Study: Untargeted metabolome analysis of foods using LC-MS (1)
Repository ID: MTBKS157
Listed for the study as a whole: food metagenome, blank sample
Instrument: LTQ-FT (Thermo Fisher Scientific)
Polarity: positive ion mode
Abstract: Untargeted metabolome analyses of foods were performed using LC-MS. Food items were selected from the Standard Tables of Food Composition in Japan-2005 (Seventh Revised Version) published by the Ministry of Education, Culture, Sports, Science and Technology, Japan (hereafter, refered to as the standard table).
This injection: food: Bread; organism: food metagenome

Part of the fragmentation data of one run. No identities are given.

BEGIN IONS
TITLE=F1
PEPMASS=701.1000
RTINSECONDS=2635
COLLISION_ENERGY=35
355.1161 11
434.2965 14
462.2225 7
509.5884 9
520.1912 11
536.1531 8
570.2448 15
582.4930 12
585.4627 9
608.8604 31
609.5453 15
619.0640 31
647.3602 9
650.4644 31
651.1679 20
654.6767 100
655.8012 12
668.2355 17
676.3728 21
679.7628 23
680.5101 10
683.2396 22
684.2538 7
687.2474 9
688.0184 16
688.7347 8
689.7061 32
691.3898 7
END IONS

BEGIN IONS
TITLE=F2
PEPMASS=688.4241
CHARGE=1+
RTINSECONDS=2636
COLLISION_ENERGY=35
276.1830 11
282.1659 14
300.2994 10
327.1344 6
351.1995 10
367.4119 8
369.1835 15
389.2088 16
395.1378 43
408.3916 9
413.3230 15
426.1438 44
436.8044 6
440.0588 6
464.1347 22
470.3991 7
476.3289 46
482.2116 43
500.2228 44
521.1824 17
529.4493 9
539.2961 100
557.5257 16
614.0416 6
643.5673 6
652.4615 17
670.3797 43
679.2321 6
END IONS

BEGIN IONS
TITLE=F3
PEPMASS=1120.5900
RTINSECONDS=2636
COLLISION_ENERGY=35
539.4109 61
579.2698 45
637.5820 25
688.4490 21
759.9727 10
864.8062 35
914.6143 19
974.8256 42
984.7716 15
989.9967 24
1052.4358 13
1068.7408 100
1092.8179 24
1102.6211 35
1103.9119 39
1109.0398 66
END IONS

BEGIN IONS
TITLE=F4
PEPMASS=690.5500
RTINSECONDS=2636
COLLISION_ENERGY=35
350.8381 24
389.2745 49
396.1919 54
447.6650 39
449.4694 42
466.3906 96
483.4860 24
486.8099 34
519.8854 46
524.2566 38
540.3233 62
541.2369 48
559.4250 32
572.1328 40
591.8791 59
594.8007 54
622.1038 58
644.2495 77
646.5541 39
650.0330 27
653.8996 37
658.2288 81
661.7913 59
672.4346 88
673.3044 100
674.4833 39
679.0996 29
681.2772 95
END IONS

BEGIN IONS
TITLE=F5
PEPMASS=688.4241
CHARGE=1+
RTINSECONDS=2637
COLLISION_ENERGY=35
213.0263 8
276.2363 10
282.1831 10
351.1211 7
366.9965 6
369.1157 19
385.1074 8
387.1105 8
389.2784 13
395.2324 50
413.0427 24
425.2474 7
426.1866 32
454.3759 8
464.3869 24
472.4022 8
476.2687 65
482.1334 41
500.2299 62
521.1584 14
538.6554 8
539.3785 100
540.4596 6
557.2990 41
652.3609 38
653.4247 7
670.3574 48
671.5402 15
END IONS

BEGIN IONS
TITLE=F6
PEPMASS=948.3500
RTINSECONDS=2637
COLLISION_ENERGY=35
618.4419 14
646.8981 8
693.9484 13
712.9245 13
768.2797 15
804.8261 9
820.7592 14
825.5186 11
827.1461 23
831.1498 24
835.8860 8
836.9678 10
848.6757 32
856.8607 12
861.2591 12
865.8551 25
902.5693 14
904.6365 15
908.1378 24
911.2617 60
914.6036 10
920.1459 14
923.3473 18
927.9891 44
929.3311 9
930.3947 40
931.7751 100
935.8572 13
END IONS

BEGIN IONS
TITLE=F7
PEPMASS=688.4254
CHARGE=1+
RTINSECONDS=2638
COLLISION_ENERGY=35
276.0103 9
282.1824 17
300.2015 5
327.1016 6
350.4190 5
351.1901 10
367.2531 8
369.1340 10
385.1669 5
387.1748 6
389.2331 12
395.1793 48
408.2421 10
413.1940 18
426.1747 35
454.2084 7
458.3193 8
464.1373 28
472.3217 8
476.2968 45
482.1964 40
500.3206 49
521.2172 16
539.2226 100
557.3159 37
642.4635 9
652.2756 41
670.4456 44
END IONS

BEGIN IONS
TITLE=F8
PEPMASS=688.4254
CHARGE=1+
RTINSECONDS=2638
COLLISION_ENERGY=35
276.1606 10
282.1784 21
351.2285 10
367.1121 8
369.1735 15
389.2461 14
395.1525 53
396.1480 16
413.1059 29
426.0942 29
427.3226 10
464.2151 29
465.2432 10
476.2293 57
477.3105 15
482.1671 45
483.3058 13
500.2444 56
501.3349 18
521.2631 12
539.2202 100
540.3751 32
557.2751 38
558.3209 10
652.2720 38
653.3017 24
670.3500 41
671.4211 17
END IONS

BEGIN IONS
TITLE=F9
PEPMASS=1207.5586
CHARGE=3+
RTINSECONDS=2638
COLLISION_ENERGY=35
1171.8406 2
1907.5480 5
1908.1976 5
1910.8973 5
1940.6451 17
1953.8201 3
1965.4597 21
1975.3278 7
1977.2748 6
1979.8715 2
1981.8385 100
1983.9896 2
1985.7966 3
1988.2668 8
1992.8557 8
END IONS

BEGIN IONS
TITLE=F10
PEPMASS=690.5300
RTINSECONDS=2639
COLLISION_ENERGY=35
353.2360 19
366.8392 25
371.2444 16
389.1265 14
390.2741 20
395.2800 23
396.4308 27
397.4506 15
405.9160 27
428.2684 32
476.2567 25
478.2468 31
482.8397 21
483.8497 15
500.3153 22
502.2720 26
540.2430 37
541.2327 84
559.1968 58
634.7699 15
644.6067 24
654.4001 23
662.5682 45
672.6780 100
675.9347 39
677.2787 35
678.8764 31
681.9830 15
END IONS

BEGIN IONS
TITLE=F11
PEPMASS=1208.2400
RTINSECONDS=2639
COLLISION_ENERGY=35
389.3153 15
417.0811 17
426.2161 12
624.2888 59
655.6652 22
662.7040 35
671.8959 50
726.5891 24
747.6908 27
794.2252 7
799.1338 17
847.6421 7
854.5212 41
879.5778 16
916.2762 19
980.1074 10
1076.1240 16
1153.6111 50
1169.0774 100
1178.6259 28
1179.9585 12
1184.7583 53
1189.7156 23
1190.6948 35
END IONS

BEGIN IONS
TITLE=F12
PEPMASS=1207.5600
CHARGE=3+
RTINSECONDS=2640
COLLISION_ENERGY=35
650.9618 4
873.0554 6
1044.5115 5
1107.7925 4
1188.6069 4
1344.2550 5
1435.9227 5
1750.4462 7
1832.6127 3
1871.4117 12
1905.7758 8
1911.6600 15
1933.1775 4
1935.3401 25
1935.9553 24
1942.1803 11
1947.0945 73
1951.1316 5
1957.3715 4
1970.2719 7
1973.2410 9
1974.0833 38
1975.4283 15
1990.2592 100
1992.1726 53
1994.1051 21
1997.1534 8
1999.5795 55
END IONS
